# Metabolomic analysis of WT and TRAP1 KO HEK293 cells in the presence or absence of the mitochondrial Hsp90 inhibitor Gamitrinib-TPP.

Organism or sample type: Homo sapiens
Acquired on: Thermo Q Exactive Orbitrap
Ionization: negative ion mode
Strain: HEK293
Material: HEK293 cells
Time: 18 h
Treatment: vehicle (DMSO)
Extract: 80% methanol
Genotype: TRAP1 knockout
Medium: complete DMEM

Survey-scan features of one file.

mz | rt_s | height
260.979 | 649 | 5.6e5
80.917 | 649 | 5.3e5
78.919 | 649 | 3.9e5
262.976 | 649 | 3.8e5
112.999 | 651 | 1.9e6
145.018 | 651 | 3.8e5
92.928 | 652 | 3.0e6
87.009 | 652 | 1.4e6
131.046 | 653 | 1.4e7
98.967 | 653 | 3.0e6
155.002 | 653 | 2.7e6
168.043 | 653 | 2.5e6
94.925 | 653 | 2.2e6
88.004 | 653 | 1.5e6
316.115 | 653 | 4.0e5
116.973 | 653 | 4.0e5
150.887 | 653 | 3.9e5
96.922 | 653 | 3.5e5
195.051 | 654 | 4.0e6
114.020 | 654 | 1.1e6
167.023 | 654 | 4.7e5
152.884 | 654 | 4.5e5
113.036 | 656 | 1.3e6
282.065 | 656 | 7.2e5
214.049 | 656 | 6.6e5
318.042 | 656 | 4.6e5
268.801 | 656 | 3.8e5
155.002 | 658 | 3.2e6
141.017 | 658 | 3.1e6
130.957 | 658 | 2.8e6
112.999 | 658 | 1.7e6
132.954 | 658 | 1.2e6
89.024 | 661 | 4.0e6
698.088 | 661 | 4.6e5
307.115 | 663 | 1.2e7
74.025 | 663 | 1.7e6
343.091 | 663 | 1.7e6
187.072 | 663 | 7.6e5
141.017 | 664 | 4.2e6
305.045 | 664 | 2.3e6
662.108 | 664 | 8.1e5
365.073 | 664 | 3.5e5
104.035 | 668 | 3.7e6
270.065 | 670 | 5.6e5
286.912 | 672 | 1.6e6
288.909 | 672 | 7.1e5
232.925 | 672 | 4.2e5
104.035 | 673 | 4.4e6
161.994 | 673 | 7.6e5
272.054 | 674 | 3.8e5
231.060 | 674 | 3.7e5
236.078 | 676 | 2.6e6
278.001 | 676 | 1.1e6
116.035 | 676 | 7.6e5
174.088 | 676 | 5.9e5
155.002 | 677 | 4.4e6
97.041 | 677 | 6.4e5
328.115 | 678 | 5.6e5
266.088 | 679 | 1.5e6
141.017 | 680 | 5.4e6
89.024 | 680 | 4.0e6
328.059 | 680 | 1.0e6
129.056 | 682 | 5.3e5
87.020 | 682 | 4.8e5
321.087 | 683 | 5.4e5
304.061 | 684 | 5.5e5
306.077 | 685 | 8.1e7
168.043 | 685 | 1.5e7
88.004 | 685 | 1.4e6
613.166 | 685 | 4.7e5
205.072 | 685 | 4.0e5
242.080 | 686 | 3.2e7
146.046 | 686 | 2.9e7
489.143 | 686 | 1.2e6
127.015 | 686 | 9.3e5
143.108 | 686 | 5.8e5
425.146 | 686 | 5.6e5
272.089 | 686 | 5.3e5
218.035 | 688 | 1.9e6
228.064 | 688 | 1.4e6
306.062 | 688 | 4.6e5
78.959 | 688 | 3.3e5
154.028 | 690 | 6.9e5
129.056 | 690 | 5.1e5
87.009 | 691 | 1.3e6
146.046 | 692 | 2.0e8
155.002 | 692 | 4.4e6
102.056 | 693 | 1.1e6
329.112 | 696 | 2.2e6
101.024 | 696 | 8.0e5
146.046 | 697 | 2.5e8
293.099 | 697 | 4.5e5
128.035 | 698 | 1.5e7
155.002 | 698 | 4.4e6
147.043 | 698 | 9.4e5
228.049 | 698 | 8.7e5
286.060 | 699 | 1.6e7
315.081 | 699 | 2.4e6
146.041 | 699 | 1.6e6
146.040 | 699 | 1.6e6
